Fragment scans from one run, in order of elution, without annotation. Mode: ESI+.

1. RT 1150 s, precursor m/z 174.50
59.052 10
65.039 15
73.065 11
77.038 11
79.055 9
91.057 15
102.093 15
105.070 12
112.897 10
119.058 9
120.083 9
121.031 19
123.118 14
133.062 12
135.046 31
135.104 15
146.075 9
147.092 9
149.025 83
150.029 10
152.145 13
156.083 15
158.098 22
158.155 100
159.085 16
161.094 17
162.108 12
163.039 17
163.138 11
164.142 11
165.072 17
168.076 9
169.074 13
170.100 9
172.109 17
172.174 10

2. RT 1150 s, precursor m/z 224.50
55.053 9
57.070 11
77.038 9
79.056 7
91.054 14
93.070 9
95.086 12
105.070 8
109.100 7
119.086 9
121.029 8
129.065 12
133.101 9
141.000 11
145.102 15
149.024 100
150.027 8
159.067 13
161.097 7
165.055 9
172.126 8
173.079 12
177.054 11
177.127 12
193.159 9
201.094 8
205.159 76
206.165 9
207.171 16
208.132 9
214.083 12
217.107 15
217.162 8
218.192 9
219.174 12
220.182 27

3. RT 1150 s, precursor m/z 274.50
57.070 6
121.028 5
149.023 100
150.026 16
205.087 5

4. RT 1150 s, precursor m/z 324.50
91.053 22
95.084 12
112.894 15
113.059 11
133.090 11
147.079 35
149.022 12
199.169 11
240.268 19
261.216 12
277.221 13
279.229 100
280.232 25
283.171 9
285.241 14
295.222 19
297.238 29
301.140 65
302.146 12
304.298 66
305.305 12
307.246 16
309.226 9
311.229 12
312.317 9
313.130 11
313.262 19
313.336 11
314.344 11
315.185 12
317.114 98
318.118 23
319.120 10
319.221 65
320.228 10
321.233 10

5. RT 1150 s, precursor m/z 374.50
111.005 13
112.894 8
129.018 56
133.099 12
149.023 47
158.026 8
161.134 9
163.074 27
167.034 9
185.079 100
186.086 9
199.070 10
221.154 18
259.155 62
279.232 17
287.146 11
294.229 11
305.246 12
307.255 9
317.243 10
323.251 11
329.251 10
331.262 24
333.275 10
341.239 16
349.275 15
355.285 31
356.287 13
356.388 41
357.388 9
358.238 50
361.221 46
362.223 12
363.229 15
363.328 9
365.264 28

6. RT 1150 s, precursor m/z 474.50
184.074 43
221.086 24
295.100 25
341.019 38
341.305 32
387.331 41
401.307 30
405.336 63
419.320 35
423.347 26
427.322 25
429.091 37
437.326 28
441.350 22
443.316 31
445.119 75
445.332 53
446.125 29
447.121 21
447.350 61
451.284 22
452.348 25
457.235 100
458.250 28
459.180 23
459.304 36
461.332 35
463.341 98
464.343 32
465.324 68
466.326 35

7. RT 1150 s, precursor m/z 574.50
162.954 7
403.143 7
503.253 28
504.255 8
550.629 7
559.467 5
561.312 6
562.326 100
563.330 46
564.326 19
565.338 12
572.344 4

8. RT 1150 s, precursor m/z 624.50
133.084 11
184.073 21
221.083 14
227.200 11
281.053 16
355.071 56
356.070 17
357.068 19
503.260 10
546.343 12
562.317 36
601.390 11
602.404 12
603.387 16
603.516 11
605.346 22
607.374 18
609.440 12
610.183 100
610.453 13
611.185 49
611.304 12
612.181 40
613.193 52
613.429 14
614.217 21
614.432 31
615.446 35
616.172 79
617.176 29
617.444 19
618.185 11
618.442 22
619.387 27
619.490 12
620.433 18

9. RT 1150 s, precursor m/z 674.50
165.089 64
184.071 32
227.199 16
341.012 21
425.340 17
429.085 24
443.349 70
444.358 23
461.357 100
462.362 25
463.350 20
483.349 26
562.318 34
577.366 16
616.180 39
617.165 17
631.336 17
651.419 16
653.437 25
654.417 92
655.320 23
655.432 47
656.431 21
657.225 18
657.344 18
658.464 61
659.387 29
659.476 22
662.407 29
663.294 18
664.421 16
665.433 30
666.453 23
667.425 18
670.465 19
672.434 15

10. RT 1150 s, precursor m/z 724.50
184.074 76
185.075 4
227.202 4
562.327 10
666.496 4
682.451 6
701.309 5
702.502 8
703.577 100
704.579 51
705.487 4
705.588 12
706.565 5
708.484 7
709.459 8
710.466 6
712.388 5
713.311 4
714.492 4
717.558 5
718.545 6
720.510 5
722.503 5

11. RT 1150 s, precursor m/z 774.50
184.072 100
281.052 14
399.174 29
562.328 39
750.474 20
751.444 27
752.507 29
754.461 14
755.438 14
756.543 80
757.572 39
758.225 46
758.555 44
758.979 17
759.220 43
759.387 20
760.217 23
760.565 15
761.224 18
764.483 19
765.479 28
765.649 15
766.531 59
767.461 33
768.507 34
768.651 18
769.528 23
770.493 15

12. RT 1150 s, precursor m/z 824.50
184.072 28
284.331 6
399.179 7
475.292 6
546.356 8
562.323 24
563.320 10
800.567 10
801.571 6
803.458 7
803.517 6
803.893 6
804.498 10
804.989 6
805.508 13
805.615 6
806.427 6
806.565 100
807.573 48
808.427 6
808.585 14
809.455 9
809.604 6
810.539 15
811.558 11
812.505 12
813.510 7
814.514 17
815.470 6
816.474 6
817.434 9
817.523 6
820.518 16
821.647 7
822.602 6
822.650 6

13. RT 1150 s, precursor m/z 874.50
284.332 16
503.247 20
546.348 19
562.321 49
563.329 18
564.336 22
577.520 24
579.536 26
627.520 23
734.428 17
736.369 17
850.647 36
852.778 28
853.596 21
854.578 45
855.575 41
856.589 19
856.874 17
857.721 18
858.525 33
859.617 30
860.658 38
861.517 49
862.609 17
865.521 22
866.447 19
867.481 42
867.793 18
868.551 19
869.560 100
870.551 55
871.501 17
871.563 27
872.556 42

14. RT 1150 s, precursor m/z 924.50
472.575 12
546.348 21
562.323 100
563.224 18
563.326 23
564.344 13
627.536 15
692.393 13
694.363 16
698.375 13
810.306 13
824.304 13
888.554 12
901.485 12
902.394 14
902.521 18
902.556 18
904.661 15
906.261 20
906.427 15
906.784 14
907.497 21
908.218 24
909.270 21
912.618 15
913.654 23
914.600 20
915.328 11
915.548 15
917.544 14
919.044 21
919.543 37
920.490 12
920.568 20
922.022 27
922.202 15

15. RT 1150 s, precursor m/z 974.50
546.359 23
562.330 100
563.326 26
902.207 23
950.707 17
951.465 24
952.001 14
952.423 13
952.566 40
956.517 12
957.407 17
958.174 22
960.473 16
960.587 15
961.309 17
961.567 16
962.608 14
963.569 62
964.570 18
965.524 16
965.579 11
966.695 11
967.534 18
969.479 11
969.626 12
970.523 17
971.371 12
971.587 14

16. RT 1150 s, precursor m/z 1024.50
503.241 16
504.271 15
524.382 12
531.278 10
546.356 21
562.323 100
563.333 51
564.325 16
565.336 10
852.283 17
1000.664 28
1001.631 28
1002.574 10
1002.657 18
1004.650 12
1005.569 22
1005.933 12
1006.341 12
1007.587 58
1008.085 16
1008.568 26
1008.688 12
1009.589 27
1010.013 12
1010.593 14
1010.893 18
1011.756 21
1014.507 30
1015.663 14
1017.523 12
1018.113 19
1019.546 13
1019.711 13
1020.516 18
1020.635 30
1021.600 12

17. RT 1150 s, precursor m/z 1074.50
546.358 19
562.327 100
563.302 12
563.339 24
564.319 15
574.325 15
990.072 12
1051.625 58
1051.949 12
1052.621 34
1053.668 15
1054.543 33
1054.719 16
1055.398 22
1058.465 16
1058.616 22
1059.593 25
1060.428 19
1060.668 12
1063.106 14
1063.631 21
1064.073 33
1064.741 22
1066.714 25
1068.869 11
1069.592 36
1070.384 14
1070.668 11
1071.746 13

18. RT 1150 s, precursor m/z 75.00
53.000 16
53.038 6
55.052 4
58.028 8
59.048 100
60.049 12
60.078 6
61.026 7
69.043 14
70.063 13
72.079 5

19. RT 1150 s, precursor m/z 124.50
55.054 17
58.029 5
58.064 81
59.048 60
59.070 25
60.047 8
61.027 7
62.929 7
65.038 94
66.041 8
67.052 9
68.041 5
70.064 8
72.080 17
73.064 19
77.039 12
79.054 6
80.023 9
80.051 6
81.067 13
91.054 16
93.034 16
93.067 9
94.039 5
103.055 8
106.064 8
107.074 12
108.079 8
109.011 9
109.070 8
111.049 6
118.086 100
119.089 12
121.027 71
121.086 8
122.094 20

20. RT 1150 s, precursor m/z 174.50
55.054 11
58.068 9
65.039 26
66.044 9
67.053 9
69.068 10
73.064 13
77.038 26
79.056 12
91.055 22
93.060 14
94.062 10
102.095 14
105.070 26
107.050 38
115.055 20
117.059 15
118.059 11
120.078 11
121.029 25
128.060 13
130.065 22
135.044 39
135.118 11
149.023 100
149.118 11
150.028 23
152.061 17
152.145 14
153.081 19
157.087 22
158.099 9
158.155 57
161.099 10
163.036 14
170.094 16

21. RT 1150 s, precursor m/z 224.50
55.054 6
57.070 10
69.069 6
73.064 6
77.038 9
79.050 8
81.069 5
91.052 6
93.069 12
95.086 8
121.027 9
129.070 5
131.091 5
133.102 5
141.003 6
145.103 7
149.023 100
150.028 10
157.102 6
158.027 6
159.067 11
165.062 4
170.101 5
173.087 10
177.059 5
177.124 7
205.158 55
206.100 5
206.165 8
207.163 6
211.166 5
217.108 9
219.173 12
220.181 13
221.186 6
222.111 5

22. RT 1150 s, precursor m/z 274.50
149.022 100
150.026 12
205.085 5

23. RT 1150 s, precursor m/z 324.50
91.054 18
95.084 9
98.983 12
112.894 19
114.894 12
119.086 10
133.091 19
135.117 9
145.102 13
147.081 27
149.025 12
151.099 9
163.072 15
183.102 15
212.238 9
240.270 17
279.171 10
279.232 91
280.232 15
281.248 11
283.179 12
285.220 12
291.246 11
297.245 27
301.141 70
302.142 9
304.300 55
307.258 14
313.246 15
314.350 13
317.116 100
318.120 19
319.115 14
319.223 50
320.229 15
320.304 9

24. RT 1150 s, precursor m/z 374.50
111.008 9
129.019 56
139.001 8
149.024 39
161.132 7
163.076 15
185.082 100
186.085 11
207.035 8
221.154 13
259.154 57
260.158 12
279.230 10
299.165 8
305.249 11
313.252 7
329.245 9
331.261 24
333.275 9
335.267 8
341.245 9
347.262 8
349.276 19
350.281 9
351.232 8
355.284 26
356.069 7
356.286 12
356.389 36
357.390 11
358.240 28
359.243 9
361.222 37
362.226 11
365.271 14
365.315 7

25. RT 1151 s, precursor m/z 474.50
184.074 21
277.213 28
341.018 51
341.304 20
387.319 28
401.306 22
405.339 42
411.330 20
417.309 17
425.308 19
429.085 35
429.332 34
430.087 19
437.332 18
445.118 48
445.330 48
446.117 25
446.335 18
447.120 17
447.348 37
451.293 20
451.351 18
455.227 18
455.306 25
457.233 75
459.298 26
461.328 32
463.339 100
464.341 31
465.249 17
465.346 40
469.287 20

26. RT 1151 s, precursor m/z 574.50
147.080 5
162.954 8
301.137 5
317.115 7
403.145 11
503.253 31
504.256 6
550.627 8
551.621 5
559.467 6
562.326 100
563.213 5
563.331 35
564.327 19
565.337 11
569.306 4
571.326 6

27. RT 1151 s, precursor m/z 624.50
184.073 16
221.086 13
227.202 15
266.999 11
281.051 15
355.071 67
356.073 22
357.071 13
441.099 12
562.328 32
564.333 12
600.451 13
604.383 24
605.405 20
607.356 12
607.454 17
608.379 15
609.343 12
610.185 100
611.190 60
611.391 15
612.186 47
613.203 46
613.320 11
614.199 28
614.452 41
615.436 26
616.174 67
616.450 18
617.185 20
617.458 15
619.398 14
619.469 23
620.477 12
621.375 23
622.305 13

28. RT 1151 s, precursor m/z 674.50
165.090 54
184.072 25
341.012 14
355.076 14
383.200 24
399.174 35
425.335 20
429.086 21
430.090 13
443.353 48
444.361 13
461.359 58
462.368 23
562.332 17
616.177 31
651.391 15
652.374 26
653.439 21
654.419 100
655.422 27
656.316 14
657.447 14
658.475 45
659.387 39
659.479 13
661.379 12
661.474 17
662.426 14
663.432 18
664.453 36
665.321 13
666.428 22
667.432 22
670.499 14
671.337 15
674.495 20

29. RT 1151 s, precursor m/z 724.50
184.073 68
185.077 5
383.202 6
562.327 7
682.466 4
683.465 5
685.489 4
702.505 7
703.578 100
704.581 48
705.582 14
708.494 8
709.446 9
711.475 6
715.326 4
717.564 7
718.548 6
721.508 5
722.485 10

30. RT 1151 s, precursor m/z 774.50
133.084 20
184.070 100
309.277 19
399.173 56
521.340 18
562.324 68
752.498 42
753.358 22
754.509 27
755.338 21
755.557 21
756.558 98
757.392 20
757.552 62
758.227 45
758.554 39
759.438 27
759.563 20
760.234 39
760.444 20
760.556 25
761.274 21
763.393 23
765.466 29
766.519 31
767.515 52
768.531 80
769.465 37
769.518 23
770.561 22
771.436 25
772.511 24
772.577 28

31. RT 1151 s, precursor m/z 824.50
184.073 40
503.238 7
525.251 9
537.465 8
546.358 11
562.331 30
563.329 9
785.449 9
800.560 7
802.480 7
802.548 8
803.315 7
803.522 9
804.529 10
805.565 16
806.575 100
807.460 9
807.578 48
808.282 9
808.562 31
810.369 8
810.564 25
811.501 13
812.586 9
814.506 11
814.839 8
815.084 8
816.516 8
817.459 7
818.518 14
819.489 15
820.533 23
821.575 9
822.546 7

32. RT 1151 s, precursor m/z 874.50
284.330 27
539.252 13
546.352 23
547.356 18
562.324 43
577.511 15
603.521 13
662.401 13
741.536 16
850.561 13
851.693 18
852.464 19
853.476 21
854.577 45
855.373 19
855.582 38
856.596 13
857.482 22
857.604 17
858.543 20
859.016 15
859.476 17
859.672 15
860.435 14
862.041 20
862.477 15
862.546 15
863.010 16
865.614 13
866.561 13
868.571 15
869.559 100
870.553 48
870.614 15
871.538 31
872.547 20

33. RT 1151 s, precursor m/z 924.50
503.265 23
562.324 100
563.336 43
690.370 17
750.327 18
812.310 19
888.213 36
900.522 18
901.434 19
901.987 18
902.080 24
902.605 20
903.494 46
903.793 23
905.513 29
906.577 20
907.270 24
907.599 20
911.513 19
912.641 22
913.581 24
913.939 26
914.592 27
915.629 18
915.892 20
918.565 23
919.527 31
920.542 23
920.655 19
922.010 63
922.535 22

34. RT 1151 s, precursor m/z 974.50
469.165 11
534.300 12
546.363 29
547.336 16
562.326 100
563.219 16
563.338 15
613.202 11
690.387 12
698.354 12
946.549 13
950.846 13
955.589 18
956.185 24
956.481 22
956.627 25
957.455 12
958.585 14
959.611 14
960.000 14
960.140 20
960.611 16
961.519 22
962.086 28
962.586 16
963.557 42
964.592 58
965.570 12
966.586 21
968.585 14
969.646 25
970.581 16

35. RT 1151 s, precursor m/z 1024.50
546.343 19
562.325 100
563.323 17
743.561 12
942.174 11
1002.646 10
1003.536 10
1003.724 14
1004.551 15
1004.841 13
1005.608 13
1005.960 20
1006.603 12
1007.582 41
1008.603 26
1009.563 22
1010.591 14
1011.579 14
1012.200 16
1014.615 10
1014.675 10
1015.042 10
1016.676 17
1017.590 22
1018.613 12
1019.632 12
1020.565 10
1021.648 10
1021.793 14
1022.548 19

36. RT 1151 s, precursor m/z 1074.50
284.336 18
503.271 25
547.351 16
562.328 100
563.334 32
564.312 16
1048.642 18
1051.255 33
1051.640 33
1051.779 15
1051.912 27
1052.105 14
1052.677 48
1053.509 20
1054.502 19
1054.606 15
1054.698 32
1057.658 24
1059.614 17
1060.687 19
1063.221 20
1063.581 37
1065.548 15
1065.677 23
1066.484 41
1067.596 26
1067.946 15
1068.085 23
1068.578 35
1069.721 15
1069.780 15
1070.756 20
1071.572 15

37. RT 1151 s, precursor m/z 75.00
51.023 8
53.005 18
53.040 5
55.056 5
59.050 100
60.040 8
61.028 6
65.036 12
67.053 4
68.052 5
69.044 33
70.066 9
72.081 4
73.067 8

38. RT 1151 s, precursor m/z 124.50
55.055 7
58.066 44
59.049 37
59.074 26
61.028 4
65.039 100
66.042 6
67.056 5
69.068 5
72.082 12
73.064 29
77.038 12
78.040 7
79.056 9
80.028 10
81.071 6
91.054 7
92.052 5
93.033 18
106.069 4
107.075 11
108.081 16
109.099 6
114.092 12
118.087 75
119.040 6
119.090 12
120.085 14
121.030 82
122.032 6
122.094 12

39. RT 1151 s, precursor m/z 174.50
55.055 6
57.070 6
65.039 21
73.065 10
89.061 7
91.055 10
92.049 5
93.032 7
95.087 6
102.092 9
105.073 7
107.089 6
117.060 8
121.029 22
121.094 6
130.066 6
131.085 8
133.063 9
133.101 6
135.046 13
135.107 12
149.024 100
150.028 26
151.111 6
156.082 8
157.094 6
158.099 12
158.154 59
159.158 9
162.115 12
163.039 12
163.122 11
170.093 14
171.103 7
171.148 6
172.106 7

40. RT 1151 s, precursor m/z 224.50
57.069 5
65.037 4
77.038 6
91.053 5
95.084 4
121.027 16
129.068 5
133.102 4
140.999 5
145.100 6
149.023 100
150.025 11
159.065 9
161.129 5
177.053 4
205.082 5
205.158 31
206.164 8
207.168 7
217.109 8
219.178 4
220.181 10
222.114 4

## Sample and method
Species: Homo sapiens
Instrument: TripleTOF 5600+
Clinical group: NASH with hepatocellular carcinoma
Method: SWATH positive mode
Material: serum
Dataset: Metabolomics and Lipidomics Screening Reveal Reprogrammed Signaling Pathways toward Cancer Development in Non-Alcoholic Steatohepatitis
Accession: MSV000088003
